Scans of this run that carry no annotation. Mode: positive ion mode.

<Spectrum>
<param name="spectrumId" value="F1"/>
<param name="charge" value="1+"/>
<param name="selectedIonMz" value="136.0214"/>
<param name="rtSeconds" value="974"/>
<mz>95.0603 109.0760 136.0216</mz>
<intensity>0.054 0.035 1.000</intensity>
</Spectrum>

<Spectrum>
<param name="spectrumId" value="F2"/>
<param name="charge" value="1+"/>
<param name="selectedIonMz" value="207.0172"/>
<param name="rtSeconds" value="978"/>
<mz>115.9640 133.9746 156.9904 165.9907 184.0016</mz>
<intensity>1.000 0.416 0.060 0.125 0.315</intensity>
</Spectrum>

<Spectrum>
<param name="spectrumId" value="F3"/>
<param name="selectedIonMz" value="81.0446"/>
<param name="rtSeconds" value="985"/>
<mz>54.0341 79.0542 81.0448</mz>
<intensity>1.000 0.043 0.436</intensity>
</Spectrum>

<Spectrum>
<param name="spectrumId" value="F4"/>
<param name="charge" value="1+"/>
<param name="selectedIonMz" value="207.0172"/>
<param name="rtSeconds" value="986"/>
<mz>115.9640 133.9745 156.9904 165.9907 184.0013</mz>
<intensity>1.000 0.469 0.064 0.130 0.341</intensity>
</Spectrum>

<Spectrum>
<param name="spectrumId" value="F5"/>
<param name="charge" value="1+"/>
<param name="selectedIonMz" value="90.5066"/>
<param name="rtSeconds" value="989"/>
<mz>55.0119 57.9351 72.0809 84.9456 88.0042</mz>
<intensity>0.083 0.572 0.173 0.080 1.000</intensity>
</Spectrum>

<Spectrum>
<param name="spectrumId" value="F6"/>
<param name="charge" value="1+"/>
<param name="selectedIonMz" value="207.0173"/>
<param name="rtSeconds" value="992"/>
<mz>115.9640 133.9746 156.9905 165.9909 184.0016</mz>
<intensity>1.000 0.449 0.071 0.132 0.350</intensity>
</Spectrum>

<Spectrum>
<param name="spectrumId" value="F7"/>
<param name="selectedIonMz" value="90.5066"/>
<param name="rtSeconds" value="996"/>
<mz>57.9350 72.0807 74.9375 88.0041</mz>
<intensity>0.409 0.071 0.090 1.000</intensity>
</Spectrum>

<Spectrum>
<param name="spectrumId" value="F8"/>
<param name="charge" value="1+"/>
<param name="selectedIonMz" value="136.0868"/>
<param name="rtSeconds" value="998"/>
<mz>109.0762 136.0867</mz>
<intensity>0.132 1.000</intensity>
</Spectrum>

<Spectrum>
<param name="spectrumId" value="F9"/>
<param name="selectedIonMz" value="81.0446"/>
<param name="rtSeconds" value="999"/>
<mz>54.0342 81.0448</mz>
<intensity>1.000 0.488</intensity>
</Spectrum>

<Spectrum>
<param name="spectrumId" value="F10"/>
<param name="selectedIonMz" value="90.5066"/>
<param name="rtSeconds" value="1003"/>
<mz>57.9351 72.0808 74.9373 88.0042</mz>
<intensity>0.588 0.071 0.068 1.000</intensity>
</Spectrum>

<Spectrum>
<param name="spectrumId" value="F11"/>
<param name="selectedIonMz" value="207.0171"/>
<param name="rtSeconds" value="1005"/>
<mz>115.9640 133.9745 156.9904 165.9908 184.0015</mz>
<intensity>1.000 0.426 0.057 0.110 0.323</intensity>
</Spectrum>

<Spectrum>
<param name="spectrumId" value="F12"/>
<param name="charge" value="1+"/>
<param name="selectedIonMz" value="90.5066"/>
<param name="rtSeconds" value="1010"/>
<mz>57.9351 72.0807 74.9372 88.0040</mz>
<intensity>0.587 0.149 0.096 1.000</intensity>
</Spectrum>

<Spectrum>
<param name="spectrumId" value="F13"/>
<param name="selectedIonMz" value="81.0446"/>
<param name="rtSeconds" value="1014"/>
<mz>54.0342 81.0448</mz>
<intensity>1.000 0.462</intensity>
</Spectrum>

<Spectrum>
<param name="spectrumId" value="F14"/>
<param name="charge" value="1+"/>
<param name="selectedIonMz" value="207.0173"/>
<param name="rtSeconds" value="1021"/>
<mz>115.9640 133.9746 156.9903 165.9910 184.0014</mz>
<intensity>1.000 0.395 0.057 0.113 0.292</intensity>
</Spectrum>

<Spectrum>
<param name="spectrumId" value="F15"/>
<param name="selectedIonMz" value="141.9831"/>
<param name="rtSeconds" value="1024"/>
<mz>59.9305 100.9567 118.9673 141.9833</mz>
<intensity>0.182 0.041 1.000 0.041</intensity>
</Spectrum>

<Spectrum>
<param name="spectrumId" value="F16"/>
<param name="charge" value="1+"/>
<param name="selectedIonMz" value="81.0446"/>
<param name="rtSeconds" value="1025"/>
<mz>54.0342 79.0542 81.0449</mz>
<intensity>1.000 0.086 0.480</intensity>
</Spectrum>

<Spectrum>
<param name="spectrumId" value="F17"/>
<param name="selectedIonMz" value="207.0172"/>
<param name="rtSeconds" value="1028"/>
<mz>115.9641 133.9747 156.9911 165.9910 184.0016</mz>
<intensity>1.000 0.434 0.055 0.133 0.321</intensity>
</Spectrum>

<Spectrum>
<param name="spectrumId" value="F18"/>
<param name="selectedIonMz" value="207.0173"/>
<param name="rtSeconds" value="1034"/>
<mz>115.9640 133.9747 156.9907 165.9908 184.0015</mz>
<intensity>1.000 0.387 0.058 0.131 0.328</intensity>
</Spectrum>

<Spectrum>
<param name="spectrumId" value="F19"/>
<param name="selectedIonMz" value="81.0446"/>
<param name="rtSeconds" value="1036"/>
<mz>54.0342 79.0540 81.0449</mz>
<intensity>1.000 0.097 0.508</intensity>
</Spectrum>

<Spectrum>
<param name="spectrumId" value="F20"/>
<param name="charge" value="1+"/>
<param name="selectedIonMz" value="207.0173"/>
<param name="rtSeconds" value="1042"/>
<mz>115.9640 133.9746 156.9904 165.9909 184.0015</mz>
<intensity>1.000 0.425 0.066 0.128 0.335</intensity>
</Spectrum>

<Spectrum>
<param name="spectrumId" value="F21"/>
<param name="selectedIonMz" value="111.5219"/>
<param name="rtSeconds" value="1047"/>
<mz>57.9351 70.0653 88.0042 89.0019 97.0095 98.0072 106.0147 107.0124 109.0277</mz>
<intensity>0.040 0.043 0.735 0.606 1.000 0.704 0.099 0.064 0.063</intensity>
</Spectrum>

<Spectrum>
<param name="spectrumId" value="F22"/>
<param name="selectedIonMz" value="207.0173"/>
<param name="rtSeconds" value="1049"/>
<mz>115.9640 133.9746 156.9901 165.9910 184.0015</mz>
<intensity>1.000 0.449 0.045 0.121 0.312</intensity>
</Spectrum>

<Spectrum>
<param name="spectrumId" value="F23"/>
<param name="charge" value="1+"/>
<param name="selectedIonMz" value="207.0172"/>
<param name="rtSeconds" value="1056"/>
<mz>115.9640 133.9746 156.9907 165.9908 184.0016</mz>
<intensity>1.000 0.451 0.053 0.132 0.315</intensity>
</Spectrum>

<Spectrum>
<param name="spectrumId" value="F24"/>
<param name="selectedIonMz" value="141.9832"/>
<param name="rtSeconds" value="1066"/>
<mz>59.9305 118.9673 141.9834</mz>
<intensity>0.164 1.000 0.042</intensity>
</Spectrum>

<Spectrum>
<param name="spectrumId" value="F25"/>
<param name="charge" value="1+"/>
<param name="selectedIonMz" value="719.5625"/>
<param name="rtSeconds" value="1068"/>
<mz>184.0733 335.2193 719.5579</mz>
<intensity>1.000 0.125 0.562</intensity>
</Spectrum>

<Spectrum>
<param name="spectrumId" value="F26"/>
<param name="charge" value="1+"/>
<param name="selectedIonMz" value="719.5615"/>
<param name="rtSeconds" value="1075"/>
<mz>79.9508 184.0733 335.2194 719.5573</mz>
<intensity>0.044 1.000 0.185 0.876</intensity>
</Spectrum>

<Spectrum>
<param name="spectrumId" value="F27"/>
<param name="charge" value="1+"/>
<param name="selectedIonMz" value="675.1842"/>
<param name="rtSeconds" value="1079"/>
<mz>142.9386 439.1526 555.2358 675.1851</mz>
<intensity>0.291 0.102 1.000 0.102</intensity>
</Spectrum>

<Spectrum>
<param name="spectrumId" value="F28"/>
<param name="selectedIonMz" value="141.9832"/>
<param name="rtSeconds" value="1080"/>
<mz>59.9305 118.9673 141.9835</mz>
<intensity>0.148 1.000 0.040</intensity>
</Spectrum>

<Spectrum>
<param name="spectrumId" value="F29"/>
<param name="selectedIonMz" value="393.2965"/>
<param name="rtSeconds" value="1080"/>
<mz>90.9767 104.0142 137.0302 142.9383 164.9205 225.0199 393.2967</mz>
<intensity>0.466 0.039 0.036 0.421 0.401 0.042 1.000</intensity>
</Spectrum>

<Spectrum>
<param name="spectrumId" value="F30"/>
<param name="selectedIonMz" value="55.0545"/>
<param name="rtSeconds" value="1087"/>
<mz>53.0026 53.0390 55.0546</mz>
<intensity>0.200 0.343 1.000</intensity>
</Spectrum>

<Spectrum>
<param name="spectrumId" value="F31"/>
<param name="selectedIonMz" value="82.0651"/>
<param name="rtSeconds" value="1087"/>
<mz>53.0026 56.9651 58.9981 71.0291 77.0084 80.0343 82.0651</mz>
<intensity>0.041 1.000 0.043 0.330 0.048 0.141 0.046</intensity>
</Spectrum>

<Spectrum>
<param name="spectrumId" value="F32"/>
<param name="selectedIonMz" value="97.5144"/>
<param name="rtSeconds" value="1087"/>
<mz>55.9347 56.9425 56.9651 72.9371 86.0062 90.9476</mz>
<intensity>0.240 0.676 1.000 0.916 0.071 0.428</intensity>
</Spectrum>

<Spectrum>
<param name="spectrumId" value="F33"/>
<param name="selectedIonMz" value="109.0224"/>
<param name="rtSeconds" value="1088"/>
<mz>67.0544 67.9350 77.0009 86.0063 95.0116</mz>
<intensity>0.067 0.112 0.040 1.000 0.268</intensity>
</Spectrum>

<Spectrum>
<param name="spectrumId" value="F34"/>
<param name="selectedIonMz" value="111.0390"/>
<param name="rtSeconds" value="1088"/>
<mz>87.0040 88.0042 96.0094 97.0095 106.0148</mz>
<intensity>0.199 0.720 0.042 1.000 0.136</intensity>
</Spectrum>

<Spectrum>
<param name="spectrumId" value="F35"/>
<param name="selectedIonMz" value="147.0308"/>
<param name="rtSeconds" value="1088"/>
<mz>64.9274 122.0192 123.9644 124.0149 128.9507 142.0255 147.0310</mz>
<intensity>0.041 0.045 0.260 1.000 0.091 0.177 0.054</intensity>
</Spectrum>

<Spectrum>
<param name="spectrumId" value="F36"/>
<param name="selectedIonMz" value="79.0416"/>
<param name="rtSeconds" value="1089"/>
<mz>52.0311 53.0025 54.0103 55.0181 56.9651 67.5099 71.0128 76.5151 79.0416</mz>
<intensity>0.095 0.521 0.023 0.150 0.091 0.023 0.029 0.024 1.000</intensity>
</Spectrum>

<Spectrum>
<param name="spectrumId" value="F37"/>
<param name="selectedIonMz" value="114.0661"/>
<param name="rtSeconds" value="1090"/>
<mz>72.9371 90.9476 108.9583</mz>
<intensity>1.000 0.389 0.054</intensity>
</Spectrum>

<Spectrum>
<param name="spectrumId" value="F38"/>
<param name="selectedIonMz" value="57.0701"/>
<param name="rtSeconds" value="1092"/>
<mz>53.0026</mz>
<intensity>1.000</intensity>
</Spectrum>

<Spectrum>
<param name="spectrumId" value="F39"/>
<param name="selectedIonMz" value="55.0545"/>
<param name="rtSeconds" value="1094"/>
<mz>53.0026 53.0389 55.0546</mz>
<intensity>0.161 0.396 1.000</intensity>
</Spectrum>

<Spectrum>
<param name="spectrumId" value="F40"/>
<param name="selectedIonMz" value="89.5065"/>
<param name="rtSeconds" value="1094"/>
<mz>55.9347 71.9294 72.0808 72.9371 77.9983 87.0040</mz>
<intensity>0.087 0.051 0.090 0.369 0.048 1.000</intensity>
</Spectrum>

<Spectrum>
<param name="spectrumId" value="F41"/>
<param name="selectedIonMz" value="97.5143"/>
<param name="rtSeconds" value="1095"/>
<mz>55.9347 56.9425 56.9651 72.9371 86.0063 90.9477</mz>
<intensity>0.225 0.568 1.000 0.805 0.047 0.362</intensity>
</Spectrum>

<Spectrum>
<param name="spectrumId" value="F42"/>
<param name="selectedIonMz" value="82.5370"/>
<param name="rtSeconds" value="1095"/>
<mz>53.0025 55.0546 56.9651 58.9981 59.9989 60.0218 71.0292 77.0085 80.0343</mz>
<intensity>0.043 0.217 0.102 0.109 0.046 0.069 1.000 0.086 0.441</intensity>
</Spectrum>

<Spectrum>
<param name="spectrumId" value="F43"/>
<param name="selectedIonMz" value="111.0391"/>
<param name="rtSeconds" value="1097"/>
<mz>87.0040 88.0042 96.0093 97.0095 106.0149 109.0275</mz>
<intensity>0.175 0.930 0.077 1.000 0.107 0.057</intensity>
</Spectrum>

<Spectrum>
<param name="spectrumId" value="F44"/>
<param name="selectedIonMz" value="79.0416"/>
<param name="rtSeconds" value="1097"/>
<mz>51.0233 52.0312 53.0025 55.0181 56.9651 67.5100 71.0128 76.5150 79.0416</mz>
<intensity>0.024 0.090 0.475 0.125 0.172 0.051 0.026 0.053 1.000</intensity>
</Spectrum>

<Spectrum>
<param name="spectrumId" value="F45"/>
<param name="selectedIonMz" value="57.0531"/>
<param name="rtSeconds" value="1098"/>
<mz>53.0026 57.0531</mz>
<intensity>0.013 1.000</intensity>
</Spectrum>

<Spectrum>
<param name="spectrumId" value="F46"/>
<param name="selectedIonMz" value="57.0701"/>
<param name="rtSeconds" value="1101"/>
<mz>53.0026</mz>
<intensity>1.000</intensity>
</Spectrum>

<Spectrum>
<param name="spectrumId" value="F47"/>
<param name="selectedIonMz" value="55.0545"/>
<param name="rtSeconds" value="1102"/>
<mz>53.0025 53.0389 55.0545</mz>
<intensity>0.168 0.378 1.000</intensity>
</Spectrum>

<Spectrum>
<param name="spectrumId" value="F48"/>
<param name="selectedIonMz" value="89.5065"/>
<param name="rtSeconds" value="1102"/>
<mz>55.9347 71.9293 72.0808 72.9371 87.0040</mz>
<intensity>0.089 0.081 0.129 0.421 1.000</intensity>
</Spectrum>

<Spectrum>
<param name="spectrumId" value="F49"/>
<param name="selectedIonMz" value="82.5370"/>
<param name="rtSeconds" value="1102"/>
<mz>55.0545 56.9650 58.9980 60.0217 62.0239 69.0268 71.0291 77.0084 80.0343</mz>
<intensity>0.257 0.084 0.124 0.091 0.040 0.047 1.000 0.108 0.550</intensity>
</Spectrum>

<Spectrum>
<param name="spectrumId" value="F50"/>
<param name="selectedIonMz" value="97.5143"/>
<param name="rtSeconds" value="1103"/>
<mz>55.9347 56.9425 56.9651 72.9371 90.9476</mz>
<intensity>0.208 0.468 1.000 0.674 0.308</intensity>
</Spectrum>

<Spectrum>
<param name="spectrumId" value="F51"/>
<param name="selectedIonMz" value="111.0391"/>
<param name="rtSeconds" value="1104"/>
<mz>87.0041 88.0042 97.0095 106.0147</mz>
<intensity>0.185 0.778 1.000 0.120</intensity>
</Spectrum>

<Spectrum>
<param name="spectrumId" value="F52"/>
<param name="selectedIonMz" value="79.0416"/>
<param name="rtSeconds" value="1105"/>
<mz>52.0311 53.0026 55.0182 56.9651 67.5100 71.0128 76.5151 79.0416</mz>
<intensity>0.084 0.532 0.168 0.280 0.065 0.028 0.070 1.000</intensity>
</Spectrum>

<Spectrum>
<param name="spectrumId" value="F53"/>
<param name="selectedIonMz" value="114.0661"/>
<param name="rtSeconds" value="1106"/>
<mz>72.9371 90.9477 108.9582</mz>
<intensity>1.000 0.391 0.056</intensity>
</Spectrum>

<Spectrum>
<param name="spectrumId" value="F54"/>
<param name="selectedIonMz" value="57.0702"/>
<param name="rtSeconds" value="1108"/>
<mz>53.0025</mz>
<intensity>1.000</intensity>
</Spectrum>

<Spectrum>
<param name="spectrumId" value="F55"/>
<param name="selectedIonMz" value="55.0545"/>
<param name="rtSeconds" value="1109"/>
<mz>53.0026 53.0389 55.0545</mz>
<intensity>0.200 0.434 1.000</intensity>
</Spectrum>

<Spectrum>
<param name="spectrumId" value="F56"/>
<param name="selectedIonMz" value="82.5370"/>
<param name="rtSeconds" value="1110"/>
<mz>55.0545 56.9651 58.9981 59.9989 71.0292 77.0083 80.0343</mz>
<intensity>0.155 0.081 0.136 0.041 1.000 0.119 0.431</intensity>
</Spectrum>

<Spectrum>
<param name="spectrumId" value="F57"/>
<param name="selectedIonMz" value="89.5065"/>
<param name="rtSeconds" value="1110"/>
<mz>55.9347 71.9293 72.0808 72.9371 87.0040</mz>
<intensity>0.102 0.100 0.159 0.405 1.000</intensity>
</Spectrum>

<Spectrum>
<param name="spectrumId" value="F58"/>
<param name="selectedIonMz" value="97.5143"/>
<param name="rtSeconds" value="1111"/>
<mz>55.9347 56.9425 56.9651 72.9371 90.9476</mz>
<intensity>0.173 0.380 1.000 0.546 0.256</intensity>
</Spectrum>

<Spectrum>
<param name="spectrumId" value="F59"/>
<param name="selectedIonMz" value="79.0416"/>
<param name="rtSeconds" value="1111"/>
<mz>52.0311 53.0026 54.0104 55.0182 56.9651 67.5099 76.5151 79.0417</mz>
<intensity>0.090 0.509 0.021 0.147 0.361 0.083 0.068 1.000</intensity>
</Spectrum>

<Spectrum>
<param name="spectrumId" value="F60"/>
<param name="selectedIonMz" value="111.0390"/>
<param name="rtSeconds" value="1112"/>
<mz>69.9340 87.0041 88.0042 96.0093 97.0095 106.0146 109.0278</mz>
<intensity>0.046 0.137 0.934 0.043 1.000 0.117 0.071</intensity>
</Spectrum>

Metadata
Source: Homo sapiens
Preparation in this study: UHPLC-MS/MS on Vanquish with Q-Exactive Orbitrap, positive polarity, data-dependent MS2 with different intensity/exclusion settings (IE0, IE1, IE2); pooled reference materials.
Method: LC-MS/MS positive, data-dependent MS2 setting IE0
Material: meconium
Project: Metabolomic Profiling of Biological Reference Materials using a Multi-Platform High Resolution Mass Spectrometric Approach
